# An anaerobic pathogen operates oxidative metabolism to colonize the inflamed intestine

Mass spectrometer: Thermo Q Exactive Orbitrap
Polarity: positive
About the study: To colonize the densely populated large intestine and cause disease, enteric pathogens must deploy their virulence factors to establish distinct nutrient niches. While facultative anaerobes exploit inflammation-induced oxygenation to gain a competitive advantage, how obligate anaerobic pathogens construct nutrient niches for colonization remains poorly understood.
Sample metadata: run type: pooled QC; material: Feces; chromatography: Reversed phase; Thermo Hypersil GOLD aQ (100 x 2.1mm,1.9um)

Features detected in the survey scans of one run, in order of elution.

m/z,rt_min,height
261.1446,4.08,6.2e6
243.1341,4.09,1.2e6
102.0915,4.09,8.3e5
255.1340,4.09,1.3e6
368.2292,4.11,2.0e6
364.2230,4.11,8.7e5
299.1238,4.11,7.9e5
258.1688,4.12,1.3e6
304.1504,4.14,1.0e6
430.1756,4.15,9.3e5
232.1545,4.15,5.5e6
420.7687,4.15,8.1e5
387.1874,4.15,1.2e6
345.1306,4.16,2.2e6
232.1545,4.17,6.9e6
513.3399,4.18,1.6e6
257.1735,4.18,1.7e6
247.1290,4.20,2.8e6
362.1558,4.21,2.9e6
397.2139,4.21,1.3e6
389.6901,4.21,1.1e6
348.1766,4.22,3.2e6
417.2457,4.22,1.9e6
364.2230,4.22,1.2e6
270.1925,4.23,1.1e6
318.1661,4.24,2.6e6
332.1816,4.25,7.5e5
222.0875,4.26,1.7e6
118.0862,4.28,1.9e6
308.1969,4.29,2.2e6
406.2086,4.29,1.1e6
325.1395,4.29,2.5e6
102.0915,4.30,9.3e5
270.1337,4.31,6.1e6
204.1365,4.32,1.2e6
407.2653,4.32,7.7e5
367.1500,4.33,8.3e5
118.0862,4.36,1.8e6
206.0450,4.37,1.3e6
270.1925,4.38,2.6e6
304.1504,4.40,2.4e6
345.2133,4.40,1.2e6
532.2881,4.42,3.1e6
266.6476,4.42,2.6e6
435.2967,4.45,8.5e5
253.1184,4.45,2.7e6
229.1549,4.48,5.1e6
317.1820,4.48,9.2e5
407.1925,4.48,7.7e5
298.0970,4.49,7.5e6
118.0862,4.50,1.9e6
390.2033,4.50,1.7e6
584.8015,4.50,8.0e5
267.1704,4.50,1.6e6
331.1975,4.50,9.7e5
362.1557,4.51,5.5e6
337.1981,4.51,1.4e6
271.1765,4.51,7.8e5
280.1292,4.53,1.8e6
397.2190,4.54,8.6e6
595.3248,4.54,5.3e6
231.1704,4.55,4.5e6
98.5123,4.55,9.1e5
205.0973,4.55,7.1e6
151.0391,4.55,8.8e5
226.0710,4.56,1.3e6
260.0666,4.56,1.1e6
304.1866,4.57,1.4e6
191.0895,4.57,7.6e6
412.2058,4.58,9.2e5
265.6685,4.59,1.3e6
409.1871,4.59,9.9e5
239.1490,4.59,2.9e6
256.1755,4.59,2.4e6
384.1764,4.59,8.3e5
302.2074,4.61,9.0e5
247.1289,4.62,1.1e6
295.1653,4.63,1.3e6
229.1184,4.63,8.7e5
375.1874,4.64,1.8e6
304.8311,4.64,1.4e6
509.2761,4.64,3.8e6
456.7429,4.64,2.7e6
498.3399,4.64,2.3e6
286.1398,4.64,9.8e5
255.1340,4.64,9.8e5
249.6737,4.65,6.1e6
366.1773,4.67,1.2e6
304.1504,4.67,2.7e6
467.2502,4.67,8.8e5
223.1079,4.69,3.6e6
599.7649,4.69,8.9e5
248.0919,4.71,2.0e6
247.1290,4.73,6.8e6
146.1177,4.75,7.6e5
387.2966,4.76,2.4e6
316.1924,4.76,1.5e6
147.0442,4.76,9.1e5
376.1715,4.77,1.1e6
378.2058,4.78,1.4e6
118.0862,4.78,2.0e6
190.0500,4.78,7.5e6
437.2396,4.78,4.4e6
417.1980,4.79,9.4e5
204.1365,4.79,7.9e5
288.1918,4.80,1.5e6
314.1948,4.81,8.8e5
261.1446,4.82,2.5e6
362.1557,4.82,2.6e6
85.0846,4.83,1.4e6
338.1345,4.85,1.3e6
304.1754,4.85,8.8e5
237.1234,4.85,2.3e6
332.1815,4.85,1.1e6
267.1340,4.87,1.1e6
263.1425,4.89,1.0e6
229.1549,4.89,4.7e6
410.1558,4.91,1.5e6
192.0690,4.91,2.1e6
281.1133,4.92,1.6e6
305.1707,4.92,1.2e6
114.0913,4.93,3.7e6
245.0480,4.94,1.3e6
248.0919,4.96,2.0e6
384.1766,4.99,2.5e6
295.1655,5.00,1.3e6
403.2189,5.01,7.9e5
295.1402,5.03,1.2e6
245.1610,5.03,7.9e5
295.1290,5.05,1.6e6
85.0846,5.05,1.3e6
567.7799,5.06,1.2e6
375.1874,5.06,7.9e5
378.8556,5.06,8.8e5
467.2501,5.07,1.4e6
118.0862,5.08,1.8e6
190.0500,5.09,1.0e6
408.7323,5.10,1.1e6
439.2244,5.11,3.1e6
483.2451,5.11,9.5e5
314.2073,5.12,9.9e5
376.1714,5.12,8.8e5
356.7086,5.13,1.0e6
301.1507,5.14,1.3e6
362.2073,5.14,1.0e6
308.5273,5.15,2.0e6
207.1493,5.15,8.5e5
462.2872,5.16,9.5e5
229.1184,5.16,1.9e6
344.1452,5.16,1.9e6
336.6711,5.16,1.4e6
425.1917,5.16,8.6e5
234.1337,5.16,7.8e5
261.1446,5.18,5.3e6
378.2478,5.18,9.8e5
235.6706,5.20,2.7e6
336.2280,5.20,9.1e5
207.1017,5.21,3.3e6
470.3338,5.21,1.5e6
304.1503,5.21,9.2e5
346.6899,5.22,2.7e6
332.1815,5.22,8.8e5
692.3726,5.22,7.9e5
305.0769,5.24,3.5e6
207.1018,5.24,1.0e6
210.1126,5.24,9.5e5
231.1705,5.26,5.7e6
624.2148,5.27,1.1e6
85.0846,5.27,1.2e6
85.0847,5.29,1.1e6
453.2095,5.29,8.3e5
453.2344,5.29,5.5e6
467.2502,5.29,1.1e6
435.2401,5.30,1.2e6
265.1435,5.30,9.2e5
462.2334,5.31,1.7e6
362.1921,5.31,8.7e5
281.1496,5.31,2.0e6
396.1402,5.32,1.2e6
337.1618,5.34,1.3e6
118.0862,5.35,1.8e6
245.1610,5.35,9.1e5
281.1133,5.36,3.2e6
324.1554,5.36,1.8e6
295.1653,5.37,1.8e6
509.7746,5.37,9.0e5
265.1547,5.38,4.0e6
319.1514,5.38,1.4e6
362.1558,5.39,2.4e6
147.0442,5.45,1.1e6
263.1392,5.45,3.8e6
118.0862,5.46,1.8e6
300.2018,5.46,1.6e6
382.2449,5.46,8.2e5
433.2295,5.48,7.6e5
307.6973,5.49,3.0e6
614.3873,5.49,1.6e6
85.0846,5.50,1.2e6
349.1507,5.51,1.2e6
344.2055,5.51,1.0e6
293.6998,5.54,8.7e5
208.0606,5.56,1.2e6
288.1078,5.56,1.0e6
210.1126,5.56,8.1e5
351.2187,5.58,1.4e6
396.1401,5.58,1.1e6
505.7851,5.59,1.6e6
389.2392,5.59,1.0e6
83.0609,5.59,7.7e5
488.7277,5.60,7.0e6
265.1546,5.60,2.9e6
118.0861,5.62,2.0e6
285.1081,5.65,1.4e6
162.0550,5.66,5.8e6
286.1396,5.66,1.4e6
365.1376,5.66,9.9e5
230.0424,5.66,4.8e6
209.0639,5.67,7.7e6
302.5031,5.67,1.0e6
536.2931,5.68,3.8e6
439.2550,5.68,1.2e6
190.0499,5.69,3.9e6
295.1288,5.69,3.5e6
83.0609,5.69,8.7e5
437.0954,5.70,8.2e6
118.0861,5.70,2.0e6
263.1424,5.70,1.3e6
181.0495,5.71,8.6e5
378.1296,5.72,9.0e5
118.0862,5.73,1.9e6
198.0762,5.73,1.2e6
203.0316,5.74,7.8e5
181.0497,5.74,2.0e6
198.0763,5.74,1.3e6
130.1592,5.76,2.4e6
254.1024,5.84,1.6e6
247.1079,5.84,1.8e6
310.1472,5.84,5.8e6
85.0846,5.85,1.1e6
118.0862,5.86,1.8e6
263.1028,5.86,8.8e5
279.1453,5.87,8.1e5
245.1862,5.87,7.0e6
341.6979,5.91,1.1e6
448.2192,5.91,2.0e6
222.0763,5.91,1.2e6
147.0442,5.91,9.3e5
570.3249,5.92,9.9e5
316.2232,5.97,1.2e6
433.7221,5.98,1.1e6
422.7573,5.99,1.7e6
586.2893,5.99,1.5e6
504.7353,5.99,1.1e6
391.1952,5.99,1.1e6
467.2502,6.00,1.5e6
295.1654,6.03,1.8e6
396.1403,6.03,9.3e5
215.0817,6.04,1.7e6
360.2129,6.05,1.1e6
398.2400,6.06,5.7e6
217.0974,6.08,1.5e6
383.1813,6.09,1.1e6
409.2156,6.11,1.5e6
263.1426,6.15,1.1e6
344.2280,6.16,1.0e6
320.1242,6.16,3.9e6
345.2133,6.17,7.7e5
349.1507,6.18,8.6e5
483.2451,6.18,8.6e5
252.1231,6.19,7.7e5
556.2977,6.19,7.8e5
118.0862,6.20,1.8e6
565.1765,6.21,2.2e6
587.1584,6.21,1.6e6
85.0846,6.22,9.6e5
348.8782,6.23,8.2e5
433.1342,6.23,2.4e6
455.1161,6.23,1.7e6
263.1027,6.23,8.5e5
302.2075,6.24,1.2e6
318.2024,6.24,7.7e5
572.3116,6.26,8.9e5
401.7372,6.28,7.7e5
265.1548,6.29,2.8e6
393.1517,6.29,1.8e6
359.2289,6.31,1.4e6
474.2601,6.33,9.2e5
362.2173,6.33,8.9e5
289.1395,6.34,1.3e6
671.3597,6.37,1.6e6
373.2446,6.37,1.1e6
245.1861,6.38,3.0e6
510.2541,6.38,1.1e6
118.0862,6.38,1.9e6
320.1241,6.39,1.2e6
85.0846,6.40,9.3e5
418.7061,6.41,1.5e6
511.7633,6.41,1.0e6
231.1130,6.44,9.6e5
83.0609,6.46,7.6e5
85.0846,6.46,9.1e5
324.1112,6.47,1.0e6
227.1279,6.47,2.7e6
244.1545,6.47,9.7e5
493.2810,6.48,1.5e6
451.2530,6.52,8.9e5
345.2132,6.52,8.2e5
318.2024,6.53,1.2e6
288.1918,6.53,1.1e6
253.6580,6.54,3.7e6
506.3088,6.54,1.9e6
332.2179,6.54,8.5e5
319.2015,6.54,7.5e5
360.2128,6.55,1.6e6
363.7289,6.58,8.5e5
499.3280,6.58,1.1e6
266.1751,6.60,7.6e5
229.0973,6.60,3.6e6
85.0846,6.61,1.1e6
245.1861,6.61,4.8e6
311.6816,6.62,9.6e5
568.3091,6.63,1.3e6
85.0846,6.63,1.0e6
515.3191,6.64,2.7e6
426.4835,6.64,2.0e6
426.7344,6.64,1.5e6
289.1394,6.64,7.1e6
565.1555,6.64,1.2e6
252.0867,6.65,1.4e6
83.0609,6.65,8.6e5
378.7073,6.65,1.2e6
346.1762,6.65,9.7e5
339.1551,6.66,1.4e6
288.1918,6.67,1.0e6
784.3633,6.67,7.6e5
765.3707,6.68,5.7e6
581.3407,6.69,7.6e5
271.1728,6.69,3.1e6
302.2074,6.69,2.2e6
541.3386,6.70,7.8e6
98.5122,6.70,7.6e5
271.6745,6.71,9.4e5
283.1077,6.72,2.6e6
365.1741,6.72,7.2e6
387.1559,6.72,3.3e6
229.0975,6.72,2.5e6
235.1111,6.72,2.2e6
269.0898,6.72,2.2e6
493.2087,6.73,8.2e6
515.1908,6.73,7.0e6
83.0609,6.74,8.4e5
246.1018,6.74,3.3e6
514.1846,6.74,9.7e5
492.2026,6.74,9.3e5
246.1019,6.75,2.8e6
387.2602,6.75,9.7e5
344.7068,6.76,9.1e5
388.2541,6.76,8.0e5
325.1395,6.78,8.7e5
234.1490,6.82,1.4e6
269.1748,6.83,4.2e6
346.1973,6.83,1.1e6
211.1331,6.87,9.4e5
193.1225,6.88,8.3e5
282.1700,6.91,1.8e6
305.1359,6.91,1.4e6
118.0862,6.92,2.0e6
247.1329,6.92,9.7e5
83.0609,6.92,8.5e5
315.1662,6.94,2.5e6
328.2230,6.94,1.3e6
643.8205,6.95,1.2e6
587.1373,6.95,1.2e6
321.1480,6.99,1.4e6
111.1168,7.01,2.9e6
501.7770,7.01,9.0e5
579.3174,7.03,8.1e5
458.2650,7.04,7.3e6
565.1553,7.04,2.7e6
346.1972,7.04,1.2e6
631.3661,7.05,2.0e6
85.0846,7.05,8.9e5
539.3229,7.05,7.8e6
270.1650,7.05,2.3e6
369.1657,7.07,3.4e6
85.0846,7.08,9.5e5
663.3804,7.09,1.3e6
245.1861,7.11,4.6e6
378.1296,7.11,8.0e5
444.2817,7.13,8.6e5
118.0862,7.15,1.7e6
211.1330,7.17,2.7e6
193.1225,7.17,1.9e6
246.1701,7.17,1.6e6
209.1537,7.17,9.9e5
146.0601,7.18,2.8e6
118.0862,7.18,1.8e6
538.2860,7.18,1.7e6
409.7239,7.18,1.6e6
174.0551,7.18,9.6e5
